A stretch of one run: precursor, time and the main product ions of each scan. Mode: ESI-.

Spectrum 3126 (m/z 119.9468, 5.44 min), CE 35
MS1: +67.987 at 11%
{"Mz": [54.3632, 61.9881, 70.1298, 71.2168, 85.7596], "rel_int": [63, 999, 75, 66, 68]}

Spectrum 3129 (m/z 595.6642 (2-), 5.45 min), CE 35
{"Mz": [56.6434, 56.6995, 58.6356, 74.1291, 78.8488, 78.9587, 80.9650, 86.5441, 89.8759, 104.8323, 114.0261, 149.9821, 149.9972, 150.0049, 158.9253, 170.5864, 173.5546, 265.9452, 269.1360, 271.7506, 298.3131, 312.0273, 323.0292, 402.9952, 417.1515, 544.8043, 595.6637, 703.9335], "rel_int": [161, 174, 149, 167, 188, 437, 173, 150, 150, 149, 151, 163, 305, 176, 254, 161, 255, 164, 153, 156, 161, 189, 205, 371, 159, 171, 999, 183]}

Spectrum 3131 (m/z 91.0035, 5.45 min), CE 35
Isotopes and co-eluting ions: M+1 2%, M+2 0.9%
{"Mz": [51.8931, 54.3104, 54.5799, 58.3700, 60.1192, 69.8360, 76.7908, 82.6287, 83.7394], "rel_int": [999, 811, 750, 770, 845, 844, 899, 700, 871]}

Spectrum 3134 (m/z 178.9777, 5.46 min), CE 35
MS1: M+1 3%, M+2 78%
{"Mz": [52.0437, 90.9979, 94.9926, 128.8312, 134.9876, 175.0807], "rel_int": [123, 999, 114, 109, 845, 111]}

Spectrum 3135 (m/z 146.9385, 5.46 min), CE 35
{"Mz": [61.9881], "rel_int": [999]}

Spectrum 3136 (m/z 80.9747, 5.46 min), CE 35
{"Mz": [52.1483, 52.1498, 67.7228, 70.6981, 70.8067, 76.0834], "rel_int": [849, 920, 865, 899, 999, 918]}

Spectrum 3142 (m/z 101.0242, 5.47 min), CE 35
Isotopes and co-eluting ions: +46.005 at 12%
{"Mz": [51.9538, 52.9817, 55.9326, 57.0341, 60.9310, 62.0031, 67.9213, 69.9864, 70.9467, 77.8835, 79.0576, 80.1076, 82.0040, 84.9778, 87.0100, 92.1143, 94.9133, 98.9500], "rel_int": [814, 879, 818, 928, 843, 900, 774, 857, 868, 980, 871, 922, 958, 787, 876, 807, 833, 999]}

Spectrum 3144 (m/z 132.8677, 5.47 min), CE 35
{"Mz": [50.2007, 57.5311, 67.3961, 68.0443, 73.5251, 75.5643, 79.5018, 84.3798, 89.7846, 94.8080, 97.8373, 110.2781, 113.2905, 125.3335, 127.2916, 132.8673], "rel_int": [315, 394, 358, 334, 377, 346, 342, 357, 324, 396, 430, 367, 376, 419, 410, 999]}

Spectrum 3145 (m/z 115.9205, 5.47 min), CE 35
{"Mz": [66.0192, 99.9253, 110.9737, 115.9201], "rel_int": [822, 990, 761, 999]}

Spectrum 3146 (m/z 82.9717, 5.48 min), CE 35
{"Mz": [52.2062, 56.7495, 59.1010, 73.9882], "rel_int": [870, 945, 872, 999]}

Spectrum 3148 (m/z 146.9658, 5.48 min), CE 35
{"Mz": [61.9881], "rel_int": [999]}

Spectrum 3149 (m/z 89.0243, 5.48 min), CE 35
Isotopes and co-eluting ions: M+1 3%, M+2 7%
{"Mz": [60.8243, 66.2622, 67.3716, 71.0135, 71.2614, 75.6070, 75.9436, 82.3439, 89.0242], "rel_int": [118, 119, 112, 120, 105, 100, 125, 111, 999]}

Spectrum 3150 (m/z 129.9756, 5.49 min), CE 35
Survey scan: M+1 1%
{"Mz": [61.9881], "rel_int": [999]}

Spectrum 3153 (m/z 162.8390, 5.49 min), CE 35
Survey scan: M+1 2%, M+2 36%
{"Mz": [61.9879, 72.0023, 118.9922, 162.8387], "rel_int": [330, 196, 378, 999]}

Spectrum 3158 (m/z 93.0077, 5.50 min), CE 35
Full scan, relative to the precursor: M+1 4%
{"Mz": [51.5409, 53.4787, 71.1702], "rel_int": [729, 999, 873]}

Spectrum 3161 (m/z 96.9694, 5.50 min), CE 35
{"Mz": [78.0662, 78.9588, 79.9571], "rel_int": [70, 999, 593]}

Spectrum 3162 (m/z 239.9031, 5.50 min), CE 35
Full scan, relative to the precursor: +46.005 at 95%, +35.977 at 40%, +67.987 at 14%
{"Mz": [79.0089, 109.4037, 125.4767, 154.2939, 162.7803, 173.5424, 194.4203, 204.2945], "rel_int": [313, 319, 326, 298, 315, 999, 354, 317]}

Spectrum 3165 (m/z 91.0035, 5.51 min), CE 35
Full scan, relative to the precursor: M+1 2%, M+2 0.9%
{"Mz": [51.6022, 66.5794, 71.7003, 81.1304], "rel_int": [999, 891, 956, 962]}

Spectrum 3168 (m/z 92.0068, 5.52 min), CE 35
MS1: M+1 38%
{"Mz": [50.3937, 50.6236, 50.7035, 51.9669, 70.7027, 73.1665, 87.2200], "rel_int": [971, 999, 847, 956, 971, 966, 898]}

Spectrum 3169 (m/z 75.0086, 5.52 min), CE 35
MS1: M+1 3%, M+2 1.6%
{"Mz": [51.7623, 56.9880, 64.2272, 65.3006, 66.2732, 68.7406, 75.0084], "rel_int": [169, 185, 189, 209, 201, 159, 999]}

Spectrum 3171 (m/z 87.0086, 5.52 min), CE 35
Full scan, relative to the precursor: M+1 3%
{"Mz": [50.1929, 53.5546, 72.0317, 78.2185, 79.4978, 80.9198], "rel_int": [842, 814, 848, 835, 999, 912]}

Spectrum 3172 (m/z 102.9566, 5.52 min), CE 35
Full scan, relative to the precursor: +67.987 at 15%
{"Mz": [50.1633, 56.2382, 65.5254, 70.6130, 95.7335], "rel_int": [999, 989, 970, 881, 957]}

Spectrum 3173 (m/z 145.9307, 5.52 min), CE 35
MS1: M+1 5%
{"Mz": [52.2355, 61.9880, 69.9489, 70.6043, 73.1721, 79.7683, 80.2447, 83.1194, 114.3963, 131.7581], "rel_int": [452, 999, 413, 396, 404, 370, 416, 392, 459, 478]}

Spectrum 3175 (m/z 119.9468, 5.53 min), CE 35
{"Mz": [55.2390, 56.6691, 61.6613, 61.9881, 76.2189, 89.5095, 89.8676], "rel_int": [79, 86, 85, 999, 93, 76, 82]}

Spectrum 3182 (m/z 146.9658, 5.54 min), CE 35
{"Mz": [61.9881], "rel_int": [999]}

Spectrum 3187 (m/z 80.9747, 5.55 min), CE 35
{"Mz": [53.5201, 64.9121, 70.6544, 72.2615], "rel_int": [813, 822, 899, 999]}

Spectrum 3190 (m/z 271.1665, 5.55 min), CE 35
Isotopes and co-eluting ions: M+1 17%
{"Mz": [51.4875, 51.8372, 52.3007, 68.7262, 70.5602, 72.7414, 95.9347, 110.1315, 139.4689, 192.7914], "rel_int": [791, 842, 871, 935, 775, 822, 795, 935, 893, 999]}

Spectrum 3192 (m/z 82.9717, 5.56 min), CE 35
{"Mz": [70.9909, 74.9731, 79.0221, 79.9612], "rel_int": [831, 794, 837, 999]}

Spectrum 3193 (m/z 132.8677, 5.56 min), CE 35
{"Mz": [59.9830, 87.0085, 113.0366, 132.8673], "rel_int": [299, 466, 343, 999]}

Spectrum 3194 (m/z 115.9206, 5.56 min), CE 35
{"Mz": [50.2045, 54.3380, 63.6697, 67.5988, 74.6024, 86.2852, 99.9252, 115.9206], "rel_int": [566, 732, 594, 587, 591, 652, 865, 999]}

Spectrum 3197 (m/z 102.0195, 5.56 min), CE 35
{"Mz": [52.7337, 59.8299, 63.0558, 69.8555, 77.4194, 95.2851, 95.6022, 98.5332], "rel_int": [949, 958, 836, 945, 925, 996, 999, 925]}

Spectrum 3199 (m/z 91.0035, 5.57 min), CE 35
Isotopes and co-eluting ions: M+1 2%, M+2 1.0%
{"Mz": [53.0740, 66.0732, 73.0717, 74.8794, 77.9954], "rel_int": [973, 923, 999, 855, 936]}

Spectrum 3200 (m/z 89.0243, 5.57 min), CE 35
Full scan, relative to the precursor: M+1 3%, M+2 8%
{"Mz": [51.3808, 51.6792, 52.8133, 53.2850, 56.1001, 66.7443, 69.9608, 87.4872, 89.0241], "rel_int": [119, 119, 128, 127, 135, 138, 167, 128, 999]}

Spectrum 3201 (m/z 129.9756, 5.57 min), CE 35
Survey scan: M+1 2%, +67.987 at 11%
{"Mz": [61.9881], "rel_int": [999]}

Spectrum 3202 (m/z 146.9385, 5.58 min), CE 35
{"Mz": [61.9881], "rel_int": [999]}

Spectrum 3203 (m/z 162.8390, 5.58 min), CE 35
{"Mz": [61.9877, 86.0239, 135.0450, 162.8387], "rel_int": [193, 155, 166, 999]}

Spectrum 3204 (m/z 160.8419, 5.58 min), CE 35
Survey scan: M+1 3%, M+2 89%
{"Mz": [61.9879, 63.0396, 104.9856, 132.9805, 160.8417], "rel_int": [166, 127, 160, 232, 999]}

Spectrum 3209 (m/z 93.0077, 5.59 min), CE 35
{"Mz": [64.4511, 69.5581], "rel_int": [999, 812]}

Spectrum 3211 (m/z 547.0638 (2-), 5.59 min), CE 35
{"Mz": [56.2139, 61.7573, 64.4074, 78.9588, 100.1449, 177.7999, 194.7986, 226.5448, 247.1852, 413.0401, 547.0640, 878.7622, 1054.1381, 1063.5917], "rel_int": [151, 144, 195, 999, 168, 165, 161, 162, 166, 170, 678, 202, 189, 193]}

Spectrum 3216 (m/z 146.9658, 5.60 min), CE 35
{"Mz": [61.9881], "rel_int": [999]}

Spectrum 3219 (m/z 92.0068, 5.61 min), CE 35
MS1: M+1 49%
{"Mz": [51.1725, 52.0373, 54.0296, 54.6152, 58.8830, 63.7621, 79.3002, 79.6959, 89.3035], "rel_int": [671, 850, 682, 679, 999, 752, 690, 797, 730]}

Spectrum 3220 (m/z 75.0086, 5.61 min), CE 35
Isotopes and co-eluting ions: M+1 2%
{"Mz": [64.6821, 66.3252, 67.7684, 75.0085], "rel_int": [182, 178, 221, 999]}

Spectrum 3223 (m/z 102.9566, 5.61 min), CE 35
{"Mz": [52.2239, 69.2722, 75.5803, 76.0177, 81.4439, 87.6191, 88.5942, 100.3800], "rel_int": [808, 804, 938, 999, 921, 802, 723, 893]}

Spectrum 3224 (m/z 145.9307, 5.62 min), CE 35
{"Mz": [50.8394, 61.9880, 66.6395, 84.5636, 102.5015, 106.8268, 111.5716], "rel_int": [293, 999, 464, 360, 337, 334, 329]}

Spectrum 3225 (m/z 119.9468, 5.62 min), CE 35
{"Mz": [54.5954, 61.9881, 87.0103, 109.2640], "rel_int": [80, 999, 84, 78]}

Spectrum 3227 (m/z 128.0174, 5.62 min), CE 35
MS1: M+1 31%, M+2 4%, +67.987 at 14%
{"Mz": [57.5999, 59.0641, 59.2079, 65.6889, 65.7135, 68.6771, 69.1216, 71.3935, 77.4064, 82.2799, 102.7983, 110.6717, 121.9456], "rel_int": [938, 999, 774, 713, 681, 819, 759, 981, 879, 728, 891, 913, 832]}

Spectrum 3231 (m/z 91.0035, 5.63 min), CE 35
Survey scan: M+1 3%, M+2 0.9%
{"Mz": [56.3189, 56.8729, 64.1636], "rel_int": [878, 839, 999]}

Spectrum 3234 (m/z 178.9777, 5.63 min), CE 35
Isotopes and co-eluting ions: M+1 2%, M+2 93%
{"Mz": [53.2087, 61.1229, 61.2082, 64.2666, 71.6393, 81.5344, 84.8679, 88.5488, 90.9978, 134.9878, 173.5554], "rel_int": [139, 170, 139, 139, 149, 140, 156, 131, 999, 681, 240]}

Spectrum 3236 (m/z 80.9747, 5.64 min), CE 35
{"Mz": [52.0220, 68.9445, 71.0004, 77.9625], "rel_int": [829, 834, 999, 959]}

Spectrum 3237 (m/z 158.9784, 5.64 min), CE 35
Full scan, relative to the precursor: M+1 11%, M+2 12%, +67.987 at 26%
{"Mz": [68.9954, 85.9146, 86.9938, 102.9885, 118.9779, 130.9831], "rel_int": [183, 108, 154, 999, 115, 764]}

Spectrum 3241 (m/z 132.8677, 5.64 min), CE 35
{"Mz": [56.9463, 87.0085, 102.9314, 132.8674], "rel_int": [300, 308, 372, 999]}

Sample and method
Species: Vibrio cholerae
Instrument: Thermo Fusion Orbitrap
Study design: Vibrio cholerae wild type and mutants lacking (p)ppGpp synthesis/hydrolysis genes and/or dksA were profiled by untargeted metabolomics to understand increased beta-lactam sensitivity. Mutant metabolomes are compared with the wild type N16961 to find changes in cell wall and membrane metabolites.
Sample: strain: N16961 background; material: bacterial cells; method: rp neg; genotype: wild type
Project: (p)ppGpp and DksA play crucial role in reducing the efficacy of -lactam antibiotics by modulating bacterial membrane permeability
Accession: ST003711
